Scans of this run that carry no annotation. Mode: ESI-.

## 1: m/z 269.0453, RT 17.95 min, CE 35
223.1180,100
133.0094,75
225.0183,72
148.9544,33
201.0796,27
151.0323,18
227.1043,14
251.1003,13
183.1022,10
197.0525,7
185.0419,6
181.0157,6
167.1202,6
208.9894,5
226.1361,4
241.0716,3
149.9273,3
207.1379,3

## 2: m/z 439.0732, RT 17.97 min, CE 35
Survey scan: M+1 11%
305.0364,100
421.1710,88
341.1800,59
259.1184,47
393.1819,36
335.1416,35
309.1428,32
191.1040,31
394.7390,29
131.0533,19
277.1284,15
377.4013,11
355.1199,10
336.2083,8
270.9728,7
332.9688,7
307.0787,6
429.4488,5

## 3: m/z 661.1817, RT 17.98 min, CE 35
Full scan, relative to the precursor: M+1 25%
630.2413,100
586.1743,61
472.2526,50
471.0753,41
644.1860,33
629.0480,21
602.4092,16
585.0219,15
568.1930,12
514.1900,11
620.3471,8
496.1473,8
412.1626,7
454.2029,6
643.2841,5
625.8930,5
513.2892,4
569.8044,4

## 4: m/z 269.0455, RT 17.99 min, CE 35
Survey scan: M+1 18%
223.0423,100
225.1850,70
133.0080,49
149.0472,28
151.0070,13
227.0708,11
197.1682,10
183.1468,8
201.1812,8
226.0581,7
179.0101,5
159.0203,5
181.1556,5
166.8356,4
208.9511,4
251.2118,4
116.9777,3
241.1984,2

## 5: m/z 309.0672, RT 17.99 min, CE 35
275.0993,100
257.0977,90
291.0941,59
129.0759,36
133.0673,11
160.9484,11
145.0282,10
173.0846,7
178.9228,6
181.0425,5
213.1186,5
263.0485,4
245.0430,3
186.8979,2
281.2973,2
247.0818,2
214.7748,2
265.2997,1

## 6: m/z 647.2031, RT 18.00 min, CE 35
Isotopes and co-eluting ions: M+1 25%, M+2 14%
587.2808,100
605.3896,53
265.0671,29
615.1140,22
555.1165,16
379.2189,12
283.1487,11
583.5630,10
628.6978,8
473.2361,7
414.9814,7
419.2274,7
542.9308,6
515.3229,6
483.3516,6
443.1923,6
541.2204,5
529.3583,5

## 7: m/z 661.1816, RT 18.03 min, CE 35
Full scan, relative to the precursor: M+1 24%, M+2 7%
630.2444,100
472.1870,75
586.2780,46
471.1796,28
513.8736,21
644.2460,20
602.2999,17
568.3185,15
585.2828,12
436.2468,10
612.1439,8
620.4431,5
454.3454,5
643.3433,4
508.0817,3
297.1970,3
619.4891,3
531.7945,3

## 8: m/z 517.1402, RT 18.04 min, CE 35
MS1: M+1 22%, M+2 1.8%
293.0985,100
433.1324,74
459.0522,56
174.9854,50
292.1190,47
376.0877,45
205.2342,45
343.3689,41
388.9058,41
473.9117,40
453.9178,37
433.9266,32
430.1343,32
356.1204,32
338.3569,27
471.9067,25
176.2083,25
341.8535,19

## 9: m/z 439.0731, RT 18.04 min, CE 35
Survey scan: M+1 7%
420.9832,100
309.2441,52
305.0762,50
377.0477,46
335.1137,44
341.1185,41
191.1236,25
259.2313,25
277.2509,23
327.1567,18
303.0731,16
378.0792,16
265.2281,13
326.1062,10
379.1263,10
321.0065,9
393.0509,9
402.9267,8

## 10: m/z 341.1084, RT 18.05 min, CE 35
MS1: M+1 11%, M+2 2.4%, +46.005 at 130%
178.9522,100
180.0876,63
253.7855,30
323.8184,24
161.0503,23
144.1411,19
143.1731,14
282.1983,12
297.8310,10
173.9072,9
118.9710,8
283.0010,7
279.7081,7
280.3253,6
195.9019,6
231.0449,6
210.1033,6
120.0722,5

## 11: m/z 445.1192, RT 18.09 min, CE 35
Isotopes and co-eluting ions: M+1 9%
309.0295,100
427.0676,75
340.8434,69
315.0353,51
398.8908,48
268.9504,47
359.0476,41
369.0666,32
381.1034,22
401.0699,22
347.0547,20
226.8587,16
263.3195,14
372.8652,12
174.9995,10
414.8845,10
346.3624,9
235.8617,8

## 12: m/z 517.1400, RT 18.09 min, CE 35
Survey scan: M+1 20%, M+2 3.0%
341.8873,100
369.9929,68
453.8577,48
444.2095,46
176.0674,44
440.4629,41
395.7327,38
415.1708,29
391.0148,23
489.7158,21
457.8955,14

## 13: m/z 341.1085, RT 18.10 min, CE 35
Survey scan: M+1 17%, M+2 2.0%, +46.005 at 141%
178.9091,100
180.0068,93
297.9453,42
296.2683,31
142.9579,30
175.1109,28
100.9138,26
160.9908,25
161.9983,22
324.0275,19
118.9291,19
244.8716,13
132.0804,12
112.8416,11
253.8607,9
158.8607,8
114.1187,7
248.2672,5

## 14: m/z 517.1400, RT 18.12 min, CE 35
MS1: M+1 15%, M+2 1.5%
174.9530,100
487.1016,10
384.9128,10
191.0369,9
342.9266,9
498.9819,7
229.2108,7
387.0650,7
472.2592,5
413.1747,5
427.1473,4
250.0979,4
325.0244,4
419.2610,3
308.2957,3
345.1046,3
348.9484,3
433.0599,3

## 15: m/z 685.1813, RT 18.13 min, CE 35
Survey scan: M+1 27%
667.1841,100
625.1779,22
521.1982,17
581.1636,12
344.9421,7
363.0414,7
321.0908,4
539.0086,4
342.9944,4
303.1790,3
437.0457,1
217.1242,1

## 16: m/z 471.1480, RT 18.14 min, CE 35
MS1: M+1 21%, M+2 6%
341.1069,100
424.9053,40
387.1140,13
383.0838,3
366.9264,3
179.1004,2
373.0297,2
309.1131,1
297.0085,1
453.1409,1
426.8251,1
175.1370,1
295.0049,1
339.1267,1

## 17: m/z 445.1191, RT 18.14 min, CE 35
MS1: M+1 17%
309.2215,100
426.9080,48
310.9177,39
291.0934,37
268.9745,36
361.1709,35
380.9795,33
399.1074,30
317.2194,29
347.0589,29
303.1578,28
313.0801,22
175.1279,22
341.3447,15
284.8207,15
424.8615,13
351.3412,11
325.0760,11

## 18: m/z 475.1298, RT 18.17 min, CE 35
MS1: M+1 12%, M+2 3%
456.9832,100
444.9549,27
299.0352,27
341.2487,23
412.8791,16
327.0243,15
429.3120,13
302.9296,9
453.3274,8
377.0912,8
253.0162,7
439.0164,6
454.9461,6
261.1485,6
347.3424,5
431.0251,5
423.4305,5
415.2927,5

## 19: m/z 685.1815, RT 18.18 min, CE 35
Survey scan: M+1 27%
667.1448,100
521.2372,23
625.2413,19
581.1176,15
539.1984,10
320.9647,9
362.9042,6
342.8968,5
345.0015,5
303.1024,3
198.9200,2
551.2792,2
217.0081,1
537.3365,1
497.1657,1
419.2919,1
607.1386,1

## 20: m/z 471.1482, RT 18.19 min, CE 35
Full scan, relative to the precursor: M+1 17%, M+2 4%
341.2050,100
424.9590,35
386.9829,15
411.3330,4
295.1448,3
424.1724,3
248.8697,2
453.0190,2
178.9607,2
309.0553,2
338.8420,2
426.8650,1
312.8877,1
191.0550,1
342.8539,1
441.2141,1
367.0323,1
382.9507,1

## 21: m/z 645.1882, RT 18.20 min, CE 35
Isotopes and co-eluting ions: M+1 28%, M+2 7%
585.1671,100
513.2608,45
567.2087,42
453.1288,13
603.3149,13
613.0503,11
381.0654,4
435.1280,3
303.0148,3
420.9786,2
468.7664,2
552.8160,2
321.3097,2
305.0183,1
444.9720,1
598.8381,1
481.3398,1
249.1249,1

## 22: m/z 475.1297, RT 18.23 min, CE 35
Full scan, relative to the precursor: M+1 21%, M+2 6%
385.1955,100
457.2740,44
370.8697,36
355.1683,36
412.9562,27
345.0452,23
341.0827,22
332.9092,22
299.0967,16
133.1127,16
427.3774,14
430.9389,13
315.0837,13
284.8601,12
208.1064,10
347.0961,8
301.0868,7
358.8644,7

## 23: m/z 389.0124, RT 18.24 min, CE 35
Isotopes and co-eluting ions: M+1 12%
175.0297,100
343.2080,27
342.1704,9
371.0202,5
191.0320,5
358.8603,4
285.1908,2
212.8418,2
329.0627,2
345.1978,2
115.0905,2
341.2798,2
273.0201,1

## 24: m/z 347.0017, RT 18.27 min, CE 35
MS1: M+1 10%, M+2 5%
175.0901,100
133.0414,9
114.9915,4
190.9981,4
313.2306,3
286.9329,3
300.9633,2
269.1010,2
243.0483,2
270.9774,2
172.9821,1
329.1014,1

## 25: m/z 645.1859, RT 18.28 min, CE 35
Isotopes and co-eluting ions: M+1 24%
585.2351,100
567.2639,44
513.0983,33
453.0968,7
603.0175,7
481.1179,5
249.0092,4
535.3961,3
613.2468,2
468.9710,2
435.0446,2
343.1971,2
299.0199,2
473.3940,2
599.1183,1
507.1777,1
410.8079,1
477.0905,1

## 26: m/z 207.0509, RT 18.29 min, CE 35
161.0502,100
174.9597,15
130.9788,11
116.9702,10
119.0278,9
163.0683,7
189.0307,7
133.1449,5
100.9070,3
179.0434,2
165.0354,1
134.9646,1
120.9224,1

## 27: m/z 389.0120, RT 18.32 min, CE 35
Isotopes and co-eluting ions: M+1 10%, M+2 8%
174.9463,100
343.2202,19
342.1102,13
213.1289,5
190.9496,3
114.9394,3
344.9836,2
341.2472,2
329.2267,1

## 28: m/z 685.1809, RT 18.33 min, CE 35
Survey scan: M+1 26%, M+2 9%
668.1802,100
522.3491,23
626.2368,17
582.0645,10
521.1486,7
667.1092,7
303.0570,5
539.8394,5
364.1025,4
217.0687,4
555.0245,4
596.0721,4
345.0756,4
346.0038,4
387.8064,3
496.1290,3
321.2234,3
362.8796,2

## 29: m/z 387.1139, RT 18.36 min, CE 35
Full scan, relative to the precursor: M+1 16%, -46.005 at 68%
341.2136,100
174.9661,2

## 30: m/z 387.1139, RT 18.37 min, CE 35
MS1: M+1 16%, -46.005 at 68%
342.0732,100
341.4000,23
175.0561,5
175.9732,4
316.2827,3
268.0157,2
343.7070,1
186.9997,1
344.7570,1

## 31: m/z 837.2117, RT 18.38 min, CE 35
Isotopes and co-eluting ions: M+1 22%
699.0287,100
819.0345,82

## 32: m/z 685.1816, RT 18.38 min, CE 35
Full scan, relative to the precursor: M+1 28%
668.0738,100
626.2986,18
521.3207,17
522.1580,17
343.1623,14
625.0458,8
363.8651,7
582.3958,6
581.3104,6
540.1474,6
303.0445,5
343.9766,4
321.2971,2
505.8428,2
539.1168,2
345.7745,2
624.1157,2
555.9058,2

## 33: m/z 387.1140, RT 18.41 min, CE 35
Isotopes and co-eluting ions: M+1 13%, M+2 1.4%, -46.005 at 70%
341.1000,100
175.0209,2
368.9222,1
282.9446,1

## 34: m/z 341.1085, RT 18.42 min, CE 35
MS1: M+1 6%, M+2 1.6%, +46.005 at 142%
178.9823,100
160.9798,19
143.0080,18
113.0056,17
118.9865,13
295.0979,8
131.0010,7
100.9210,6
148.9224,5
296.9267,4
173.0709,3
281.1602,2
279.1898,2
257.1693,2
323.2700,2
221.1612,1
129.0512,1
312.9911,1

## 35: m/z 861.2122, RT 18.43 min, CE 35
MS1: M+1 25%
756.9909,100
780.8821,94

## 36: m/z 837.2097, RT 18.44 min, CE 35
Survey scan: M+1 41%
556.8437,100

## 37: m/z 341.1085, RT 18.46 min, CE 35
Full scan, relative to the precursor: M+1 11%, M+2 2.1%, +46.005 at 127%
179.0431,100
160.9792,24
113.0050,22
119.0131,17
295.2466,13
143.0111,13
130.9966,7
101.0075,7
173.0844,5
280.9776,2
133.0201,2
148.9926,2
297.0121,1

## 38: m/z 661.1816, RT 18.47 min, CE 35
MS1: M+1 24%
629.1615,100
471.2317,63
585.2523,41
513.2405,27
643.2238,21
567.1984,20
619.3132,16
601.2169,10
495.2470,8
453.1453,7
611.2925,5
525.2894,4
535.4223,4
617.2275,3
411.3705,3
421.3038,2
392.9165,2
587.2374,2

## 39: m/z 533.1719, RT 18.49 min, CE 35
191.0918,100
403.0741,8
356.7390,4
373.2172,4
405.1788,4
444.9193,3
267.0983,2
318.7081,2
514.7073,2
487.0728,2
359.1005,2
473.1675,1
358.0282,1
488.7319,1
338.8668,1
285.1183,1
209.0597,1

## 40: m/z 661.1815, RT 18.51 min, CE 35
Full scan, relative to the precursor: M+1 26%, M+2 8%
629.1557,100
471.1118,63
585.1172,37
643.2197,24
513.2241,15
601.1978,11
619.3429,11
567.3006,8
453.1414,6
411.0722,4
494.9029,4
321.0745,4
611.3179,4
534.9934,3
485.1835,3
525.2022,2
569.1802,2
317.0155,2

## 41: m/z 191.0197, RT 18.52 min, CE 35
110.9437,100
172.9712,35
126.9064,15
84.9590,12
92.9165,6
171.0634,4
86.9654,3
109.0564,3
128.9960,2
154.9583,1
146.9169,1
70.9288,1
130.9039,1

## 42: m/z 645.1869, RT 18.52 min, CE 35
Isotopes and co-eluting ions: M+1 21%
605.2556,100
587.3291,90
615.1331,55
265.1669,30
629.0594,26
569.2977,21
529.4184,21
470.9751,20
615.8219,17
514.1770,15
414.9979,14
396.9547,12
412.7791,11
543.4712,11
263.1528,9
399.0915,8
379.4529,8
515.2731,8

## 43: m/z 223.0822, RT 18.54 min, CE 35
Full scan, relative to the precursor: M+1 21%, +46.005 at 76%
162.9988,100
181.1374,4
205.0557,3
177.0384,3
179.0260,2
125.0590,2
160.9921,1

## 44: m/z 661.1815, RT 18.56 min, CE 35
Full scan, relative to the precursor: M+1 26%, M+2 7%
630.3503,100
472.2792,59
644.2531,40
629.7151,38
586.0800,37
471.1271,30
514.2823,19
568.3944,16
602.1018,12
567.4448,7
454.1788,6
570.2947,5
393.1998,4
620.1849,3
436.2960,3
485.8750,3
496.1181,3
411.0769,3

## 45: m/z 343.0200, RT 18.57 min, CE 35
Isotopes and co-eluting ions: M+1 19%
174.9969,100
297.1408,14
179.9692,6
178.9098,6
283.0106,4
191.0952,3
180.9706,3
325.1391,3
112.9279,2
115.0437,2
269.0895,2
161.1317,2
197.0893,2
142.9560,1
119.1020,1
176.0691,1
296.1681,1

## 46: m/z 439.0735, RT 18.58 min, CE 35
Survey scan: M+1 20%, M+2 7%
309.2367,100
420.9914,97
377.1075,60
305.1110,53
394.8470,36
276.9838,36
215.1041,33
323.2684,28
345.3859,25
387.4417,24
393.2339,22
403.0796,21
174.9709,20
409.2707,19
257.1890,16
355.3437,16
404.8922,16
300.9821,15

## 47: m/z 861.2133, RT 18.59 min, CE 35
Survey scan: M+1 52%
647.4134,100
824.6545,99
713.1371,41

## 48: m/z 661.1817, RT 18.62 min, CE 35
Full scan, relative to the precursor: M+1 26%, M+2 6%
630.2936,100
472.1529,37
586.2799,27
471.1816,23
514.1873,16
602.3231,15
644.3290,11
629.2258,10
585.3983,10
496.2701,9
454.1542,7
513.2672,6
589.5976,5
403.3408,4
620.2231,4
568.2493,4
583.2040,2
588.0977,2

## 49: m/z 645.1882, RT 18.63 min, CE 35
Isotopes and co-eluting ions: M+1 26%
587.2232,100
605.2625,86
615.0702,69
397.0632,21
265.1861,17
415.3922,17
629.0449,15
283.0169,13
414.7040,11
511.2189,11
244.9549,11
555.2393,9
379.1843,6
568.5087,5
424.7883,5
465.2752,5
586.0394,5
382.3850,4

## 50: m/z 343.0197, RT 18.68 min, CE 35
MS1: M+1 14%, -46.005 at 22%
175.0447,100
297.1284,14
324.9768,6
238.8668,4
179.1824,3
191.0177,3
180.1142,3
133.0447,2
115.0034,2
161.0263,2
180.9712,2
245.1082,1

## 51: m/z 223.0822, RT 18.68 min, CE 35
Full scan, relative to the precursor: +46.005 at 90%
162.9890,100
176.9897,4
204.9063,3
180.9174,3
178.8548,2
160.9914,2
195.1488,1
96.9854,1

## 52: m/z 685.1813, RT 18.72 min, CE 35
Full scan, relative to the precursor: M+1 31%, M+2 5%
667.1246,100
521.1187,26
581.2631,21
625.1694,20
539.1116,12
345.1482,7
302.9061,7
321.0562,6
363.0162,4
477.3553,4
216.8905,2
592.9826,2
343.0066,2
655.1308,2
437.0630,2
464.9246,1
504.1348,1
513.6024,1

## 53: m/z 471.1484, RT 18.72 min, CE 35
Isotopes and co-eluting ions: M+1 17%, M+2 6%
341.2167,100
424.9982,23
386.9300,9
426.8984,2
175.0222,2
289.1421,2
453.2551,1
179.1693,1
396.3773,1
295.1062,1
320.8430,1
411.3882,1
354.7800,1

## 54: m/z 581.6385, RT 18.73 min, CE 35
405.0145,100
239.0202,15
419.4913,12
174.8733,12
325.1742,11
457.0569,10
446.9908,9
562.9769,9
538.1464,8
439.0576,6
477.2028,5
535.8456,5
385.3004,4
451.0026,3
327.1597,3
389.1131,3

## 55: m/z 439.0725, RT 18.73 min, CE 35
393.0470,100
190.9306,85
421.0045,80
256.8281,59
131.1476,54
335.0001,53
248.7835,41
349.0645,40
309.0550,37
366.9059,35
322.9891,34
310.8160,33
175.0945,30
333.1674,30
303.0666,24
259.0519,23
377.1876,19
265.2012,19

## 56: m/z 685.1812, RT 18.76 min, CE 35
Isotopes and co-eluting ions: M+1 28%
667.1537,100
521.1524,27
625.0425,18
581.2214,13
539.1091,9
321.0023,7
344.9697,5
216.9808,5
303.1123,4
437.3152,2
343.1239,2
609.3029,2
363.0686,1
550.6246,1
639.0645,1

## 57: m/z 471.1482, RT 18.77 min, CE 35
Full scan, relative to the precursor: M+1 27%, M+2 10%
341.1960,100
424.9542,22
387.0112,9
381.1211,2
295.2281,1
174.9572,1
335.0618,1

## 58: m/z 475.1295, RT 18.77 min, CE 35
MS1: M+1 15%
457.0070,100
341.2810,69
430.9222,48
428.9930,47
133.0028,32
344.9379,25
174.9221,21
385.0921,20
415.4492,20
403.0339,19
370.7423,18
353.0530,18
413.0079,18
299.2927,16
445.1151,16
439.3572,14
358.9714,14
303.1296,14

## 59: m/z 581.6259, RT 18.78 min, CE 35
405.1299,100
324.8891,34
521.1089,17
255.1160,9
549.4966,9
483.2015,9
450.8624,8
406.1736,8
537.3826,6
280.9679,5
401.0985,4
411.1595,4
433.1613,4
493.1581,4
479.2322,4
445.1951,4
268.9306,3
239.0930,3

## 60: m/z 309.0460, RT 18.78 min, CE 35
129.0537,100
275.1714,25
133.0804,20
290.9879,18
257.1169,12
175.0000,7
265.2304,6
249.0512,5
236.9431,5
263.0550,4
280.9944,4
173.1780,3
160.8794,3
179.0944,3
181.1225,2
131.0391,2
113.1475,2
145.0021,1

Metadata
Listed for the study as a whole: Petroselinum crispum, blank sample
MS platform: LTQ-FT (Thermo Fisher Scientific)
This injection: organism: Petroselinum crispum; tissue: shoot; treatment: greenhouse grown, 15N labeled
Dataset: LC-MS analysis of parsley
